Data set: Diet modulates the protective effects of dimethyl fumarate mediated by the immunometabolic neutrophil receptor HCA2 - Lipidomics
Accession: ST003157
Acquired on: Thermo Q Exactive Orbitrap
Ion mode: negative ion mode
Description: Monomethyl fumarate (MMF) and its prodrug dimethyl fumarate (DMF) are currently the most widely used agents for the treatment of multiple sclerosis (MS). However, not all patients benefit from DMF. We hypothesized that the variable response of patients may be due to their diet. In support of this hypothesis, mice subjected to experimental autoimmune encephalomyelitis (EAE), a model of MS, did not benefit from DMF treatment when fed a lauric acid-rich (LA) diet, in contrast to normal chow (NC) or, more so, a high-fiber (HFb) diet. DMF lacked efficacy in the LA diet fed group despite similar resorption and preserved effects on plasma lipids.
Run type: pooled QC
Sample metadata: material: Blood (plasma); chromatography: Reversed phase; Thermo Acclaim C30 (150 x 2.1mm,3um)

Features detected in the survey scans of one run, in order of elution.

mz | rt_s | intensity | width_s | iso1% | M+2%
832.515 | 601 | 3.6e5 | 14 | 50 | 15
900.502 | 601 | 2.1e5 | 14 | 52 | -
968.490 | 601 | 1.6e5 | 11 | 57 | -
845.530 | 601 | 1.3e5 | 11 | - | -
884.508 | 601 | 1.1e5 | 10 | - | -
952.496 | 601 | 8.1e4 | 20 | - | -
916.536 | 601 | 7.4e4 | 10 | - | -
984.520 | 601 | 4.0e4 | 10 | - | -
520.911 | 603 | 8.8e4 | 16 | - | -
1142.499 | 603 | 8.7e4 | 29 | 61 | -
588.900 | 603 | 7.3e4 | 16 | - | -
1210.489 | 603 | 7.0e4 | 20 | 70 | -
873.553 | 606 | 3.0e5 | 13 | 44 | -
774.547 | 606 | 1.3e5 | 10 | - | -
1220.506 | 606 | 9.1e4 | 11 | - | -
941.541 | 606 | 6.4e4 | 10 | - | -
1278.475 | 606 | 4.6e4 | 10 | - | -
790.542 | 609 | 3.8e5 | 15 | 51 | -
1016.545 | 609 | 3.1e5 | 11 | 50 | 16
1084.532 | 609 | 2.2e5 | 11 | 52 | -
1156.517 | 609 | 1.7e5 | 15 | - | -
1152.519 | 609 | 1.6e5 | 11 | 49 | -
1224.505 | 609 | 1.0e5 | 13 | - | -
726.548 | 609 | 9.9e4 | 13 | - | -
1010.511 | 609 | 8.2e4 | 11 | - | -
1292.493 | 609 | 7.5e4 | 13 | 65 | -
1652.159 | 609 | 5.9e4 | 18 | - | -
858.490 | 612 | 3.0e5 | 12 | 42 | -
1088.529 | 612 | 2.9e5 | 15 | - | -
762.568 | 612 | 1.9e5 | 35 | 43 | -
926.478 | 612 | 1.9e5 | 12 | - | -
806.538 | 612 | 1.7e5 | 15 | 56 | -
786.531 | 612 | 1.0e5 | 12 | - | -
1178.536 | 612 | 9.9e4 | 12 | - | -
994.464 | 612 | 9.3e4 | 12 | - | -
1373.481 | 612 | 6.2e4 | 11 | - | -
1042.562 | 614 | 2.9e5 | 15 | 54 | -
1236.502 | 614 | 2.6e5 | 18 | - | -
1126.544 | 614 | 2.4e5 | 38 | 59 | -
910.581 | 614 | 2.1e5 | 18 | - | -
978.568 | 614 | 2.0e5 | 15 | 55 | -
1110.549 | 614 | 1.7e5 | 12 | 62 | -
1622.175 | 614 | 1.7e5 | 19 | 88 | 53
1668.152 | 614 | 1.6e5 | 9 | 106 | -
1691.168 | 614 | 1.5e5 | 9 | - | -
1304.489 | 614 | 1.5e5 | 9 | 51 | -
1600.163 | 614 | 1.4e5 | 12 | - | -
1884.104 | 614 | 1.4e5 | 24 | 118 | 79
954.519 | 614 | 1.4e5 | 12 | 81 | -
1736.137 | 614 | 1.3e5 | 12 | 105 | -
1046.557 | 614 | 1.3e5 | 15 | - | -
1596.160 | 614 | 1.2e5 | 12 | 88 | -
1049.529 | 614 | 1.2e5 | 9 | 56 | -
1805.124 | 614 | 1.2e5 | 12 | - | -
619.331 | 614 | 1.0e5 | 12 | - | -
981.543 | 614 | 9.9e4 | 12 | - | -
1873.109 | 614 | 9.6e4 | 15 | - | -
1694.165 | 614 | 8.6e4 | 12 | - | -
913.554 | 614 | 8.6e4 | 12 | - | -
1830.140 | 614 | 8.1e4 | 9 | - | -
1250.520 | 614 | 6.9e4 | 12 | - | -
1762.156 | 614 | 6.5e4 | 12 | 132 | -
1899.123 | 614 | 6.3e4 | 12 | - | -
1940.101 | 614 | 6.0e4 | 12 | - | -
1263.523 | 614 | 6.0e4 | 23 | - | -
1238.512 | 614 | 5.4e4 | 17 | - | -
774.532 | 618 | 3.0e5 | 19 | 41 | -
816.521 | 618 | 2.1e5 | 15 | 49 | -
1816.119 | 618 | 2.0e5 | 21 | 109 | -
845.567 | 618 | 1.7e5 | 15 | - | -
1022.507 | 618 | 1.7e5 | 15 | - | -
1952.091 | 618 | 1.2e5 | 19 | 114 | -
1895.140 | 618 | 9.7e4 | 12 | - | -
2021.082 | 618 | 9.5e4 | 19 | - | -
782.572 | 618 | 8.5e4 | 34 | - | -
808.550 | 618 | 8.3e4 | 18 | - | -
1162.497 | 618 | 7.2e4 | 19 | - | -
1798.144 | 621 | 3.6e5 | 10 | - | -
678.381 | 621 | 2.9e5 | 15 | - | -
1800.147 | 621 | 2.5e5 | 16 | - | -
1756.174 | 621 | 2.4e5 | 12 | - | -
1868.132 | 621 | 1.6e5 | 15 | - | -
1826.157 | 621 | 1.6e5 | 19 | 61 | -
1286.516 | 621 | 1.6e5 | 12 | - | -
1936.120 | 621 | 1.2e5 | 12 | - | -
1815.144 | 621 | 1.0e5 | 16 | - | -
1650.184 | 621 | 9.6e4 | 18 | - | -
1094.510 | 621 | 8.6e4 | 16 | - | -
1859.114 | 621 | 8.4e4 | 24 | - | -
1807.107 | 621 | 6.7e4 | 19 | - | -
1916.144 | 624 | 3.5e5 | 12 | 100 | -
1218.529 | 624 | 3.5e5 | 12 | 60 | -
1688.188 | 624 | 3.2e5 | 12 | 88 | -
936.552 | 624 | 3.0e5 | 12 | 43 | -
1004.540 | 624 | 2.3e5 | 12 | 44 | -
1985.137 | 624 | 2.3e5 | 12 | - | -
960.596 | 624 | 2.3e5 | 12 | - | -
1758.170 | 624 | 1.9e5 | 19 | 58 | -
895.583 | 624 | 1.9e5 | 16 | - | -
1721.160 | 624 | 1.8e5 | 16 | 100 | -
